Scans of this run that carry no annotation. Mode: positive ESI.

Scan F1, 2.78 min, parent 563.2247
(145.0624,642)
(181.0444,553)
(197.1088,802)
(215.1033,606)
(234.0753,642)
(256.9749,731)
(277.1141,802)
(279.1216,535)
(307.1116,517)
(307.1499,571)
(321.1354,589)
(325.0731,642)
(325.1448,589)
(325.2202,606)
(365.0701,589)
(421.1885,589)
(455.1897,606)
(460.7463,500)
(474.0379,571)
(494.0156,606)
(496.0609,624)
(499.5013,731)
(500.2486,606)
(503.1722,624)
(504.1233,589)
(511.0806,999)
(515.1189,642)
(515.1505,731)
(518.1127,624)
(519.1413,589)
(543.3123,767)
(544.3145,535)
(546.9125,696)
(561.1354,517)
(561.2250,482)

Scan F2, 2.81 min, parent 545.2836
(115.9583,466)
(155.9174,422)
(157.0573,489)
(167.0869,300)
(182.0496,533)
(211.0921,311)
(221.0649,344)
(235.1022,489)
(248.9088,522)
(249.9207,533)
(253.0634,300)
(257.0959,500)
(276.1708,311)
(289.0883,355)
(289.1560,533)
(322.2594,400)
(339.1886,422)
(350.1668,366)
(360.1936,400)
(383.0163,300)
(411.1223,433)
(427.2741,344)
(434.4687,477)
(452.9974,444)
(480.9987,810)
(487.0395,444)
(489.4752,599)
(490.9819,389)
(495.2234,411)
(498.1856,444)
(498.5010,411)
(499.0076,466)
(499.5010,589)
(526.4976,999)
(526.9839,611)
(542.2597,344)

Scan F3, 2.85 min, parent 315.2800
(112.9948,805)
(130.9966,644)
(131.0513,790)
(148.0512,693)
(164.0069,500)
(167.1124,596)
(179.9907,612)
(187.9515,677)
(188.0743,612)
(195.1028,467)
(197.1168,709)
(202.0923,145)
(245.7262,338)
(249.1785,274)
(263.1315,193)
(265.1364,580)
(267.1001,999)
(279.1908,612)
(280.2057,516)
(281.0991,532)
(283.1142,838)
(296.0851,210)
(297.0754,951)
(304.2480,193)
(313.1024,693)
(313.2151,500)
(313.3207,403)

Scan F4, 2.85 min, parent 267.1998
(86.9568,310)
(103.0626,316)
(111.9691,230)
(115.0769,310)
(141.0709,255)
(160.0835,273)
(167.0710,298)
(171.0498,186)
(177.0132,168)
(183.0625,285)
(193.1946,248)
(199.1976,186)
(205.0814,329)
(209.8098,323)
(214.0824,285)
(219.0129,242)
(221.1174,261)
(224.1277,242)
(226.8735,186)
(231.0977,223)
(233.0589,143)
(235.9473,242)
(237.0244,217)
(246.8656,341)
(249.0933,242)
(249.1153,205)
(251.1639,304)
(251.1923,285)
(265.0939,186)
(265.1388,999)

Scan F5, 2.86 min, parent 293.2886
(101.0606,136)
(102.0913,186)
(112.0386,168)
(119.0833,236)
(127.1402,204)
(145.0499,227)
(149.0987,218)
(154.0986,186)
(160.1330,999)
(161.1375,209)
(162.0961,136)
(162.1265,59)
(163.0043,109)
(165.0684,191)
(165.1349,223)
(165.9772,200)
(194.0695,177)
(197.1473,200)
(203.0634,123)
(205.0529,236)
(214.1027,223)
(219.1337,213)
(219.1779,263)
(221.1293,236)
(230.0644,268)
(232.7765,91)
(233.1287,154)
(241.0696,268)
(242.0561,204)
(258.0563,159)
(268.0241,213)
(269.0903,227)
(273.2227,295)
(274.0578,141)
(276.2890,100)
(291.1167,218)

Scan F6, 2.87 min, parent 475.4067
(123.0479,459)
(177.0979,602)
(178.9749,459)
(186.1715,510)
(211.0648,398)
(233.8919,449)
(237.0936,796)
(237.1377,479)
(238.1039,347)
(252.1803,377)
(255.0956,357)
(279.1406,367)
(289.1348,469)
(289.3582,438)
(291.1310,347)
(297.1506,826)
(314.1450,551)
(315.1566,805)
(324.1650,551)
(346.0747,449)
(360.0037,336)
(364.9928,357)
(367.1551,357)
(369.0600,428)
(386.9112,500)
(398.1259,428)
(409.2231,388)
(413.2680,999)
(421.0972,377)
(429.2245,490)
(443.2497,459)
(453.2628,336)
(456.1522,377)
(466.7433,479)
(473.2135,367)
(473.2481,377)

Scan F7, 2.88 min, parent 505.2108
(98.1139,223)
(123.0808,388)
(149.0135,339)
(166.0564,417)
(179.9155,543)
(181.0510,999)
(195.1712,427)
(222.0886,388)
(225.0756,417)
(236.1339,349)
(259.0830,475)
(263.1405,427)
(265.0968,417)
(267.1059,378)
(278.0011,582)
(311.1260,349)
(313.2036,310)
(332.0320,359)
(334.8914,252)
(363.0789,465)
(373.0032,301)
(374.1223,407)
(376.0298,330)
(398.8164,359)
(402.1093,446)
(405.7683,339)
(407.1081,233)
(416.0327,252)
(426.9966,330)
(439.1033,368)
(463.1260,427)
(477.2249,262)
(487.2789,427)
(494.1281,456)
(503.1653,310)

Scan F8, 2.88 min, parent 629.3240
(109.0637,766)
(137.0585,549)
(181.0515,599)
(205.0498,816)
(214.1374,865)
(233.1223,516)
(235.2751,416)
(237.0056,449)
(237.0393,882)
(241.1095,599)
(263.9738,716)
(278.0973,733)
(311.1330,566)
(335.0917,733)
(338.0448,533)
(340.0231,433)
(351.9696,782)
(354.1941,849)
(377.0027,616)
(389.1172,683)
(397.0026,500)
(405.4998,533)
(427.0542,582)
(460.6757,932)
(466.2485,466)
(469.3513,549)
(470.8482,383)
(487.1559,483)
(508.5443,733)
(521.2490,733)
(540.6507,782)
(546.2167,599)
(569.1785,683)
(574.0783,716)
(618.0231,749)
(619.3594,999)

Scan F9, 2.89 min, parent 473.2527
(123.0455,731)
(139.0386,606)
(151.0485,696)
(153.0456,660)
(157.0641,803)
(165.0938,464)
(219.0126,731)
(223.9338,839)
(226.1246,999)
(238.8563,446)
(246.0312,714)
(246.1186,785)
(270.1354,839)
(271.1403,500)
(277.1260,820)
(295.9268,500)
(308.1291,660)
(313.0980,820)
(321.1588,856)
(326.0983,678)
(341.0843,518)
(363.4430,606)
(369.9200,321)
(414.2692,606)
(424.9926,553)
(429.4753,232)
(431.2461,803)
(432.2590,500)
(444.1417,589)
(451.4637,714)
(453.1732,785)
(453.3469,321)
(455.4761,143)
(470.3864,660)
(471.1289,642)
(471.3967,731)

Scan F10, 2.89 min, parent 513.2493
(124.0562,197)
(127.0413,135)
(137.0623,162)
(140.0469,162)
(177.0579,139)
(181.0006,123)
(181.0488,999)
(182.0568,274)
(184.0732,193)
(199.0627,166)
(255.9794,158)
(267.1547,112)
(283.1000,177)
(285.1391,120)
(289.1682,120)
(307.1763,135)
(311.0874,143)
(319.1224,131)
(326.2744,228)
(341.1688,181)
(343.1025,386)
(343.1673,193)
(344.1003,147)
(345.1162,162)
(345.9077,154)
(421.1170,139)
(426.1337,201)
(446.0181,131)
(451.0833,266)
(457.3337,204)
(461.1541,162)
(462.0390,220)
(493.2174,120)
(494.1856,131)
(510.1249,251)
(511.1569,162)

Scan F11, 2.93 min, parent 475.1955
(215.0901,666)
(227.0136,523)
(229.1200,507)
(232.7878,159)
(240.7816,809)
(263.1012,793)
(268.1600,729)
(279.1429,492)
(286.8479,682)
(309.2961,492)
(342.2126,634)
(342.9418,460)
(377.1371,793)
(381.1625,682)
(388.7319,761)
(389.0654,444)
(411.1156,460)
(413.2525,555)
(416.7505,603)
(426.1205,983)
(439.1858,492)
(454.9233,476)
(457.3072,650)
(473.1426,444)
(473.2154,999)

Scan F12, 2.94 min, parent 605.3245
(158.1228,677)
(207.2033,745)
(249.1678,711)
(267.0305,762)
(291.1130,795)
(307.1513,660)
(318.9654,999)
(320.1071,677)
(321.0333,643)
(321.1367,694)
(323.1594,999)
(334.1375,677)
(340.0114,847)
(342.1096,779)
(342.1979,745)
(345.1229,728)
(348.1086,660)
(363.1503,627)
(369.2193,643)
(377.1526,813)
(386.0728,728)
(388.0261,627)
(399.1932,728)
(410.0512,660)
(417.8683,779)
(443.0638,745)
(453.1935,829)
(455.0931,643)
(511.2795,863)
(532.1884,694)
(535.5817,795)
(545.5322,982)
(566.0818,643)
(599.8801,762)
(602.3729,660)
(603.2118,931)

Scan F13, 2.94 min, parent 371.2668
(119.0525,159)
(185.9809,203)
(208.9885,174)
(209.1842,72)
(221.0605,241)
(256.7817,159)
(277.0989,130)
(277.3076,58)
(290.0582,319)
(307.1094,217)
(311.7715,183)
(336.1554,203)
(351.2115,179)
(355.0702,150)
(369.2228,999)

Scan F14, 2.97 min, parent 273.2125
(94.9432,649)
(113.0960,402)
(136.9025,545)
(140.0516,649)
(140.1048,701)
(142.1195,701)
(144.0592,506)
(160.1335,571)
(160.9251,506)
(162.9151,506)
(186.0001,597)
(196.9597,454)
(201.0295,506)
(212.9887,402)
(216.9474,506)
(217.8597,532)
(225.0516,558)
(230.0640,610)
(237.1188,519)
(241.0753,623)
(245.9125,454)
(255.1205,856)
(271.0996,999)

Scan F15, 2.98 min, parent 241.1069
(110.0363,566)
(124.1539,313)
(133.0883,674)
(150.1355,421)
(159.0660,723)
(159.9726,397)
(179.9904,458)
(181.0452,999)
(181.0891,542)
(182.0490,409)
(189.1314,626)
(205.1241,542)
(208.0812,409)
(211.0537,578)
(211.1549,157)
(219.0776,446)
(223.1338,494)
(226.2116,72)
(239.1252,518)

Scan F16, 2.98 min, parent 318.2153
(123.1163,799)
(137.0773,852)
(142.0889,506)
(145.0642,546)
(145.1457,186)
(166.0848,533)
(171.0315,586)
(181.0541,613)
(208.9547,746)
(216.8627,653)
(221.0582,559)
(223.8239,506)
(253.0530,440)
(263.1440,147)
(265.1327,466)
(270.2664,599)
(271.0619,346)
(275.1028,147)
(279.2339,533)
(287.0813,213)
(289.1110,333)
(291.0426,519)
(299.0638,559)
(300.9973,453)
(302.2066,360)
(304.1120,147)
(307.1661,693)
(308.0840,426)
(315.6560,586)
(316.2237,999)
(318.2170,320)

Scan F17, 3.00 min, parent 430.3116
(95.0889,529)
(99.0505,632)
(102.0913,384)
(115.0382,461)
(144.9780,375)
(151.0365,341)
(159.0663,999)
(182.0679,333)
(185.1143,290)
(202.0695,324)
(213.0763,333)
(216.1275,709)
(220.9903,452)
(225.1746,290)
(229.2865,367)
(239.1182,410)
(255.1560,333)
(267.1519,350)
(267.1845,324)
(269.9724,290)
(275.0404,307)
(275.1031,299)
(326.9618,435)
(335.7300,282)
(337.0072,435)
(343.1163,341)
(347.0675,410)
(349.9685,384)
(363.2237,307)
(371.0313,316)
(375.2014,290)
(383.2256,324)
(386.1133,418)
(387.2597,299)
(401.7669,359)
(408.4146,341)

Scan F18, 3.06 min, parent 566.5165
(114.0918,427)
(139.0036,475)
(171.1043,390)
(193.0701,646)
(204.0881,816)
(209.1704,451)
(227.8875,365)
(258.9071,378)
(263.0826,439)
(264.0905,500)
(268.1640,573)
(273.0802,414)
(285.1325,451)
(305.1330,475)
(308.0595,414)
(325.1830,573)
(337.9829,365)
(348.0910,536)
(368.0819,536)
(386.1130,414)
(398.1292,609)
(401.1685,353)
(414.0630,390)
(419.0376,512)
(439.1578,475)
(467.0999,475)
(472.1404,378)
(481.1191,609)
(483.1682,804)
(498.2993,378)
(500.1754,341)
(505.1851,402)
(506.0262,451)
(521.1722,414)
(545.9847,414)
(563.2230,999)

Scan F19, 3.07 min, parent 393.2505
(123.0500,586)
(131.0851,650)
(135.1159,586)
(149.0257,571)
(150.0184,475)
(177.0898,761)
(208.1328,571)
(208.9171,507)
(209.0897,507)
(227.0562,634)
(235.0708,666)
(249.0114,650)
(252.0189,602)
(257.8292,444)
(282.0733,475)
(294.1020,444)
(319.0870,729)
(325.1470,777)
(327.1197,808)
(328.1208,634)
(330.1712,571)
(331.3255,999)
(337.1054,697)
(353.1316,634)
(355.0036,586)
(355.1910,761)
(356.9256,190)
(359.2148,491)
(359.2525,460)
(369.2585,349)
(387.1065,745)
(389.9617,190)
(391.2397,602)
(391.3066,491)

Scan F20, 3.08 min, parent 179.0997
(80.8935,166)
(97.0350,333)
(97.9702,425)
(118.0411,375)
(121.9709,408)
(125.1401,191)
(135.0881,333)
(136.0518,325)
(141.0164,308)
(142.9986,350)
(147.0430,999)
(152.0504,466)
(161.0549,383)
(161.0994,416)

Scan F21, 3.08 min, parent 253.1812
(101.9023,247)
(123.9278,345)
(128.0278,444)
(135.0789,641)
(137.0959,407)
(146.9755,308)
(147.9928,531)
(149.0160,728)
(149.1326,505)
(152.0454,468)
(168.0624,752)
(169.0544,419)
(177.0236,382)
(187.1064,604)
(191.0241,370)
(193.0589,444)
(193.0894,419)
(193.1336,345)
(193.9751,555)
(196.2123,580)
(207.0720,543)
(207.1013,999)
(207.1436,370)
(209.0840,580)
(209.1243,468)
(213.0673,629)
(214.9914,567)
(215.0935,148)
(217.1264,395)
(219.1011,641)
(219.1394,481)
(227.0592,481)
(237.1130,678)
(237.1559,505)
(237.2171,358)
(251.1243,814)

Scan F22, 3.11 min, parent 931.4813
(87.0328,295)
(167.0681,240)
(235.0920,218)
(239.0716,235)
(287.7827,289)
(307.0961,229)
(339.1101,186)
(349.0640,240)
(349.1731,213)
(351.0109,175)
(351.1761,546)
(352.1301,218)
(352.1823,426)
(353.1499,279)
(355.2021,202)
(399.1144,202)
(425.1115,257)
(442.1689,191)
(447.0860,180)
(513.1312,197)
(521.2671,246)
(545.1848,273)
(588.4500,180)
(601.2084,191)
(603.1508,311)
(603.2017,999)
(604.2138,780)
(605.1849,197)
(605.2167,382)
(634.6445,289)
(654.1656,246)
(733.1744,186)
(784.7699,333)
(833.0526,257)
(839.2030,180)
(890.6864,229)

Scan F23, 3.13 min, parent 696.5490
(181.0570,731)
(191.0049,507)
(231.0069,642)
(275.0402,761)
(283.0970,686)
(299.1292,701)
(301.1216,477)
(323.0875,656)
(323.2019,358)
(345.0759,671)
(345.1018,537)
(351.1051,477)
(355.1725,492)
(370.0621,507)
(380.1583,388)
(401.1487,388)
(418.1014,358)
(425.2105,388)
(446.1573,567)
(475.8964,656)
(488.9982,746)
(520.2279,656)
(572.1118,507)
(578.4733,582)
(580.9308,373)
(584.9421,597)
(600.7253,821)
(603.2207,567)
(613.8807,775)
(616.1703,537)
(622.6772,731)
(628.2305,492)
(633.0623,388)
(657.1825,611)
(679.4095,999)
(682.4240,418)

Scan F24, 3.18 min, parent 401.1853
(134.0936,609)
(135.0607,609)
(163.0630,475)
(167.0687,999)
(177.0558,609)
(179.0736,536)
(180.9610,500)
(200.0806,707)
(206.0574,414)
(210.1187,487)
(211.0889,487)
(218.0809,378)
(229.1001,439)
(231.0860,378)
(246.0632,487)
(247.1036,634)
(259.0902,402)
(264.0878,548)
(273.0644,573)
(273.2288,622)
(275.9588,512)
(281.1158,463)
(296.9246,536)
(297.1440,500)
(298.0777,414)
(303.0934,695)
(309.0772,378)
(339.1442,414)
(355.0832,548)
(368.2431,548)
(372.1518,500)
(381.1877,353)
(382.2957,536)
(383.1550,414)
(395.1902,682)
(399.0998,500)

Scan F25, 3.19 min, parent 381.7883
(125.0625,229)
(133.0834,355)
(167.0660,333)
(188.0988,459)
(193.0953,296)
(195.0661,303)
(223.1372,333)
(227.0237,296)
(232.1306,385)
(250.0995,252)
(265.0878,281)
(266.0281,237)
(279.1209,244)
(283.1510,355)
(303.1591,385)
(306.9714,259)
(308.1753,266)
(320.1371,289)
(320.1905,333)
(322.8985,370)
(323.1141,333)
(323.1774,370)
(329.3770,348)
(359.1477,311)
(362.2295,303)
(362.7198,681)
(365.2290,252)
(365.3887,281)
(370.1354,326)
(370.7328,274)
(371.2386,303)
(373.2088,999)
(373.7077,355)
(379.1813,266)
(379.2090,333)

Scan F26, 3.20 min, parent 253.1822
(104.9498,880)
(137.1381,474)
(144.9877,491)
(145.1028,745)
(170.0159,508)
(187.0605,728)
(194.0476,271)
(207.1069,982)
(212.1626,931)
(231.0587,999)
(234.0474,85)
(234.8852,237)
(237.2146,711)
(246.0818,423)
(251.1232,406)
(251.2336,525)

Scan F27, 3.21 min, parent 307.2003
(130.0512,948)
(131.8293,474)
(135.0840,643)
(137.0961,677)
(147.1184,745)
(158.9957,559)
(161.1380,897)
(175.1391,728)
(180.9479,762)
(181.0523,830)
(183.0981,847)
(187.9518,423)
(195.1054,508)
(204.9766,677)
(213.0972,864)
(227.1440,711)
(231.1317,796)
(232.1583,728)
(250.1471,271)
(250.2353,288)
(251.0227,694)
(254.0138,677)
(257.0353,880)
(259.0902,830)
(259.8629,999)
(263.0157,491)
(263.0771,796)
(269.0748,830)
(272.8708,457)
(273.1930,186)
(285.0799,914)
(288.0932,796)
(304.7518,677)
(305.1445,694)
(305.1966,643)

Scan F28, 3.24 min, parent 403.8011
(92.0847,129)
(135.0796,150)
(149.0484,116)
(164.9209,126)
(165.0538,150)
(170.8580,172)
(177.1104,138)
(191.0773,153)
(209.1110,116)
(221.1480,187)
(232.1252,159)
(243.1481,175)
(246.0974,123)
(276.1579,129)
(288.1625,196)
(289.1834,116)
(303.0423,141)
(304.9155,175)
(315.2087,175)
(322.9853,120)
(342.1932,135)
(349.1255,144)
(351.2105,159)
(359.0734,135)
(384.2351,156)
(384.7328,141)
(388.3662,123)
(389.1391,126)
(392.7497,147)
(393.2594,135)
(393.7607,159)
(395.2270,999)
(395.7338,205)
(396.2360,116)
(396.7354,135)
(402.2353,129)

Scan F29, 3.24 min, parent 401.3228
(89.0608,345)
(109.0602,290)
(114.0913,290)
(133.0890,210)
(139.0816,185)
(139.9536,228)
(161.0599,259)
(210.1106,296)
(232.1347,345)
(237.0009,259)
(240.9842,210)
(253.0890,216)
(254.0934,265)
(276.1529,302)
(289.0423,234)
(289.1056,216)
(293.2102,210)
(309.1935,284)
(313.0399,284)
(333.1225,234)
(343.7445,197)
(345.2069,265)
(364.2573,210)
(365.2149,222)
(384.2341,518)
(384.7357,339)
(385.1771,234)
(390.1838,253)
(392.7496,419)
(393.2495,931)
(393.7528,185)
(394.2504,296)
(395.2291,999)
(395.7303,765)
(396.2282,351)
(399.1852,197)

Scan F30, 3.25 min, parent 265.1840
(107.0539,714)
(109.0996,571)
(120.0237,999)
(165.1228,824)
(195.0806,666)
(204.9940,586)
(209.1225,634)
(217.1862,396)
(225.0560,856)
(229.1459,476)
(238.0680,365)
(247.1356,143)
(249.1167,682)
(249.1478,555)
(263.1161,396)
(263.1484,143)

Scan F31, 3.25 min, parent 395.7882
(107.0848,785)
(169.0760,928)
(195.0639,874)
(213.0801,571)
(227.1713,553)
(233.9751,571)
(240.9996,695)
(253.1492,928)
(253.2283,695)
(262.1617,767)
(270.3103,874)
(283.0949,624)
(283.1586,945)
(286.8636,731)
(295.0393,785)
(302.0801,731)
(305.1032,803)
(305.1692,803)
(307.0804,695)
(307.6944,589)
(309.1970,803)
(311.1699,945)
(349.0660,678)
(350.9570,874)
(353.1634,731)
(363.1417,660)
(376.1824,589)
(379.2450,731)
(384.7438,999)
(385.0795,571)
(393.1647,571)
(393.2139,642)
(393.2949,589)
(393.7449,820)
(394.1714,749)
(394.1990,695)

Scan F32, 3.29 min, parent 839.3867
(95.9821,322)
(110.0370,346)
(142.0257,370)
(143.0281,346)
(151.0471,338)
(181.0537,999)
(182.0528,291)
(185.0774,346)
(195.1059,425)
(209.0739,401)
(237.0870,378)
(241.0709,448)
(253.0704,346)
(301.0938,338)
(309.1065,330)
(313.0917,330)
(325.1061,291)
(335.2180,417)
(343.1210,291)
(361.1014,385)
(405.1497,338)
(449.1615,362)
(453.2781,417)
(457.1540,354)
(470.8473,315)
(481.2444,307)
(482.2838,456)
(492.1666,362)
(509.1615,732)
(540.4094,338)
(549.1711,378)
(627.1426,354)
(690.0067,315)
(709.4274,409)
(731.9410,307)
(789.0678,598)

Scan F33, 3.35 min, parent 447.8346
(120.0852,333)
(133.0850,320)
(144.0772,292)
(153.0862,415)
(183.0799,387)
(188.0998,415)
(211.1130,306)
(221.1633,340)
(231.1083,292)
(233.0726,313)
(235.9733,326)
(237.1086,285)
(239.0151,245)
(254.1511,340)
(263.1232,279)
(264.1312,299)
(265.1702,251)
(298.1764,360)
(320.1779,353)
(327.9792,320)
(349.1820,347)
(361.1169,224)
(402.1125,251)
(410.0916,251)
(425.7059,265)
(428.7747,360)
(436.7933,442)
(437.2742,299)
(437.7684,367)
(439.2532,999)
(439.7466,530)
(440.2500,299)
(446.3075,360)

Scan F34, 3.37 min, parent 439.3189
(151.0400,789)
(189.9217,684)
(197.0984,684)
(202.0510,614)
(205.1256,807)
(213.0894,631)
(233.0757,473)
(240.0375,877)
(249.1202,789)
(252.1062,999)
(254.1449,929)
(263.0878,771)
(275.0950,614)
(275.9272,771)
(300.0819,631)
(319.0335,859)
(323.2293,648)
(336.0860,666)
(337.1994,508)
(342.2530,648)
(346.9178,631)
(349.0335,544)
(391.0972,648)
(399.1815,701)
(405.9481,561)
(409.2380,719)
(412.2503,596)
(419.1874,578)
(421.1492,736)
(422.2646,473)
(428.2675,789)
(429.2646,964)
(436.2348,596)
(437.1761,701)
(437.2558,578)
(437.3284,684)

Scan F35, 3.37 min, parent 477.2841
(97.0671,327)
(110.0538,293)
(122.8590,336)
(127.0402,405)
(149.0658,456)
(155.1041,388)
(157.0954,319)
(165.0696,284)
(195.0782,284)
(196.0857,293)
(197.0592,284)
(205.1256,577)
(211.0784,301)
(220.9297,370)
(227.2289,327)
(237.0838,336)
(249.0856,284)
(279.1361,405)
(280.1074,301)
(294.1385,396)
(297.1513,999)
(298.1566,723)
(299.1039,344)
(299.1624,284)
(307.0987,379)
(307.2207,465)
(362.2257,301)
(363.1578,293)
(386.8121,370)
(401.2115,379)
(418.8412,370)
(420.9981,353)
(434.1718,482)
(448.2644,319)
(459.2714,284)
(461.1196,310)

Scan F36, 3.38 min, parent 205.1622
(102.0740,209)
(115.9867,203)
(133.0780,279)
(145.0630,215)
(160.9999,227)
(162.0721,314)
(163.0539,250)
(164.1023,198)
(164.9650,244)
(165.0084,296)
(170.0222,291)
(171.9788,198)
(178.1210,999)
(179.9625,203)
(180.1307,250)
(185.9830,279)
(186.9540,453)
(187.0781,291)
(189.0919,198)
(191.0945,325)
(193.0855,238)
(195.0730,291)
(196.0914,267)
(196.1332,163)

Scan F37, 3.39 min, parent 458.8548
(148.0643,553)
(156.1095,617)
(161.1236,574)
(166.0939,744)
(177.1169,510)
(188.1028,521)
(209.0772,531)
(210.1164,542)
(219.0853,553)
(221.1437,648)
(223.0952,606)
(232.1352,542)
(237.0906,489)
(240.9017,500)
(243.1523,489)
(254.1419,669)
(255.1389,669)
(265.1543,510)
(306.0921,585)
(308.2227,500)
(326.0151,510)
(332.0931,595)
(352.0027,478)
(370.2374,489)
(379.6650,489)
(382.1269,500)
(399.0904,531)
(411.1283,637)
(431.7999,510)
(436.7715,510)
(439.2074,510)
(439.2549,574)
(441.1820,500)
(450.2711,999)
(457.1381,776)
(457.2422,500)

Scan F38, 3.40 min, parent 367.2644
(94.9693,228)
(97.9335,317)
(110.0664,261)
(130.9996,350)
(133.1100,261)
(159.1395,211)
(167.0619,272)
(175.0846,222)
(179.0693,239)
(204.0925,228)
(221.0362,183)
(238.9998,250)
(251.1239,217)
(252.1315,222)
(267.1537,261)
(269.9448,261)
(299.0970,272)
(306.1403,294)
(308.0653,211)
(309.1694,999)
(310.1713,228)
(311.1252,194)
(311.1708,217)
(326.1047,294)
(327.2303,211)
(332.0674,200)
(333.1234,167)
(334.2065,178)
(338.7028,161)
(350.2129,244)
(351.0922,194)
(359.2441,211)
(359.2705,289)
(365.1271,266)
(365.1520,367)
(365.1905,383)

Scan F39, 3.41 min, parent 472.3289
(121.1010,573)
(147.1046,414)
(150.0683,426)
(155.0967,439)
(180.0745,658)
(181.0450,488)
(212.0422,536)
(221.9512,524)
(243.1490,621)
(253.0138,488)
(265.1638,731)
(276.1472,633)
(301.1411,816)
(302.1155,463)
(317.1307,426)
(376.0368,573)
(392.6768,609)
(411.2289,402)
(413.2695,670)
(418.1005,561)
(429.2317,451)
(435.2546,463)
(435.3003,524)
(436.8335,524)
(437.2536,475)
(444.1036,756)
(458.1251,633)
(461.2638,719)
(461.7608,500)
(469.2863,548)
(469.7748,853)
(470.2036,548)
(470.2310,426)
(470.2809,999)
(470.3861,426)

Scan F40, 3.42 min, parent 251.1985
(105.9147,586)
(115.9566,480)
(151.0522,346)
(203.0733,480)
(211.0813,719)
(212.9413,533)
(233.1851,640)
(235.1306,520)
(236.1691,227)
(249.1433,999)

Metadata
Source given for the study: Homo sapiens
Acquired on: maXis
Preparation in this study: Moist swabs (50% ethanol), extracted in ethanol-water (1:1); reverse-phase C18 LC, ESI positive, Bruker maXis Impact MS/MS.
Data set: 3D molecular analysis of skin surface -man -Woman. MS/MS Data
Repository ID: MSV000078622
